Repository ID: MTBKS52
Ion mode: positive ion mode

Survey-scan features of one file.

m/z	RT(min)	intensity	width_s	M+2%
302.903	14.99	9.1e0	6	-
541.205	15.00	2.6e1	7	-
606.597	15.00	1.5e1	7	-
103.956	15.00	9.1e0	9	-
453.793	15.01	2.3e1	8	-
494.490	15.02	1.6e1	5	-
338.350	15.03	1.5e1	9	-
246.881	15.03	1.3e1	6	-
572.525	15.03	9.1e0	3	-
699.604	15.03	5.1e0	3	-
165.993	15.03	3.2e1	8	-
147.953	15.03	1.2e1	4	-
273.174	15.03	9.1e0	7	-
172.990	15.03	7.1e0	6	-
138.979	15.04	2.7e1	3	-
286.911	15.04	2.0e1	8	-
125.976	15.04	1.3e1	7	-
100.959	15.05	2.3e1	8	-
592.595	15.05	1.9e1	8	-
102.133	15.05	1.3e1	11	-
167.988	15.05	1.2e1	6	-
142.992	15.06	3.1e1	8	-
622.631	15.06	1.8e1	6	-
594.602	15.06	1.7e1	3	-
156.988	15.06	1.3e1	5	-
183.968	15.06	1.3e1	10	-
149.031	15.06	9.3e0	6	-
603.565	15.06	8.1e0	5	-
562.534	15.07	1.8e1	8	-
576.548	15.07	1.6e1	3	-
113.968	15.08	2.6e1	6	-
338.343	15.08	1.8e1	6	-
102.089	15.08	8.1e0	4	-
481.455	15.08	5.2e0	9	-
241.886	15.09	2.4e1	3	-
540.558	15.09	1.6e1	6	-
520.508	15.09	1.5e1	6	-
539.545	15.09	1.1e1	4	-
451.803	15.09	9.1e0	4	-
507.465	15.09	9.0e0	6	-
577.576	15.09	7.1e0	3	-
110.018	15.09	2.3e1	5	-
100.963	15.09	1.8e1	3	-
215.901	15.09	1.3e1	5	-
546.511	15.09	1.2e1	5	-
117.964	15.10	1.7e1	4	-
624.655	15.10	1.3e1	6	-
578.565	15.11	2.3e1	5	-
156.996	15.11	1.5e1	3	-
495.470	15.11	9.1e0	4	-
166.991	15.11	6.1e0	3	-
114.017	15.12	2.8e1	20	-
510.506	15.12	2.0e1	7	-
636.645	15.12	1.8e1	4	-
637.309	15.12	1.5e1	5	-
146.985	15.13	2.6e1	20	-
618.603	15.13	1.9e1	4	-
596.638	15.13	1.8e1	5	-
582.612	15.13	1.6e1	5	-
651.664	15.13	7.9e0	5	-
549.521	15.13	7.0e0	4	-
256.912	15.14	2.7e1	5	-
447.263	15.14	2.1e1	4	-
551.547	15.14	1.6e1	5	-
147.951	15.14	1.1e1	5	-
101.964	15.14	1.0e1	6	-
124.963	15.14	9.1e0	5	-
142.994	15.14	3.2e1	12	-
149.023	15.14	8.1e0	4	-
483.484	15.14	7.1e0	4	-
534.503	15.15	2.3e1	12	-
241.884	15.15	1.8e1	4	-
563.541	15.15	1.6e1	6	-
644.624	15.15	1.5e1	5	-
167.992	15.15	1.4e1	6	-
564.557	15.16	2.5e1	7	-
113.518	15.16	1.6e1	7	-
117.959	15.16	1.5e1	5	-
605.581	15.16	1.0e1	5	-
510.516	15.17	1.7e1	6	-
526.427	15.17	6.1e0	5	-
536.523	15.18	3.0e1	4	-
594.599	15.18	2.3e1	3	-
101.011	15.19	3.3e1	20	-
560.514	15.19	2.1e1	5	-
313.910	15.19	1.8e1	5	-
635.610	15.19	1.4e1	4	-
314.283	15.19	1.2e1	6	-
171.149	15.19	5.1e0	5	-
165.992	15.20	3.7e1	20	-
522.506	15.20	2.6e1	5	-
496.487	15.20	2.1e1	10	-
624.671	15.20	1.6e1	6	-
102.507	15.20	1.1e1	9	-
538.531	15.20	2.9e1	6	-
609.606	15.20	9.6e0	5	-
566.573	15.21	2.6e1	4	-
453.799	15.21	2.5e1	6	-
524.531	15.21	2.3e1	4	-
527.539	15.21	1.0e1	3	-
533.481	15.21	8.1e0	5	-
117.965	15.22	2.1e1	7	-
182.195	15.22	1.8e1	3	-
156.994	15.22	1.7e1	10	-
109.520	15.22	1.1e1	5	-
603.560	15.22	1.0e1	4	-
188.977	15.22	9.1e0	6	-
687.132	15.22	6.1e0	4	-
258.916	15.23	2.0e1	5	-
637.315	15.23	1.5e1	6	-
101.969	15.23	1.3e1	10	-
639.155	15.23	1.1e1	5	-
124.963	15.23	1.0e1	6	-
706.706	15.23	8.1e0	5	-
247.879	15.23	8.1e0	5	-
138.977	15.24	2.6e1	4	-
574.520	15.24	1.6e1	5	-
715.211	15.24	1.5e1	4	-
207.018	15.24	1.1e1	7	-
494.815	15.25	2.0e1	7	-
484.489	15.25	1.4e1	3	-
100.959	15.25	2.7e1	6	-
110.020	15.25	2.6e1	29	-
562.544	15.25	2.5e1	6	-
548.513	15.26	2.5e1	5	-
618.594	15.26	1.9e1	6	-
532.489	15.26	1.5e1	6	-
654.678	15.26	1.0e1	5	-
512.510	15.27	2.0e1	6	-
167.986	15.27	1.4e1	3	-
109.521	15.27	8.9e0	4	-
453.789	15.28	3.1e1	6	-
636.636	15.28	2.1e1	4	-
568.205	15.28	2.0e1	5	-
313.911	15.28	1.8e1	4	-
602.573	15.28	1.7e1	7	-
556.496	15.28	1.1e1	8	-
287.917	15.28	7.1e0	6	-
391.824	15.28	6.1e0	6	-
713.677	15.28	6.1e0	3	-
538.546	15.29	2.9e1	4	-
582.210	15.29	2.8e1	5	-
584.507	15.29	1.6e1	5	-
600.548	15.29	1.6e1	6	-
521.489	15.29	1.5e1	10	-
635.619	15.29	1.3e1	7	-
519.144	15.29	9.1e0	4	-
146.980	15.30	2.8e1	4	-
561.132	15.30	2.0e1	4	-
137.967	15.30	1.6e1	18	-
111.279	15.30	9.1e0	4	-
564.558	15.31	3.7e1	3	-
505.258	15.31	2.0e1	7	-
577.550	15.31	1.4e1	9	-
636.648	15.31	2.4e1	7	-
554.563	15.31	2.1e1	9	-
622.639	15.31	2.0e1	6	-
172.984	15.31	1.1e1	4	-
550.528	15.32	3.0e1	11	-
662.667	15.32	2.1e1	5	-
658.522	15.32	7.1e0	4	-
111.954	15.32	6.1e0	5	-
138.982	15.33	2.6e1	7	-
582.589	15.33	2.1e1	4	-
674.656	15.33	1.7e1	8	-
623.602	15.33	1.4e1	5	-
558.508	15.33	1.4e1	4	-
649.635	15.33	1.3e1	2	-
546.513	15.34	1.6e1	5	-
663.644	15.34	1.3e1	5	-
555.584	15.34	8.1e0	4	-
146.985	15.35	2.7e1	5	-
624.637	15.35	2.1e1	3	-
100.960	15.35	2.1e1	7	-
560.523	15.35	2.1e1	5	-
103.959	15.35	1.7e1	11	-
452.424	15.35	1.5e1	4	-
676.695	15.35	1.3e1	4	-
486.494	15.35	8.5e0	7	-
399.314	15.35	8.1e0	5	-
566.568	15.36	2.8e1	8	-
101.967	15.36	1.5e1	4	-
131.535	15.36	1.0e1	7	-
606.599	15.36	2.7e1	4	-
554.553	15.36	2.3e1	5	-
496.484	15.36	2.1e1	4	-
525.525	15.36	1.3e1	5	-
584.583	15.36	1.1e1	3	-
629.565	15.36	9.1e0	4	-
313.273	15.37	3.7e1	3	-
256.919	15.37	2.7e1	2	-
568.580	15.37	2.2e1	11	-
551.532	15.37	2.1e1	3	-
548.523	15.38	3.2e1	8	-
142.992	15.38	3.1e1	8	-
579.575	15.38	1.7e1	10	-
674.675	15.38	1.6e1	4	-
102.506	15.38	1.0e1	7	-
178.994	15.38	9.1e0	3	-
635.628	15.39	1.9e1	5	-
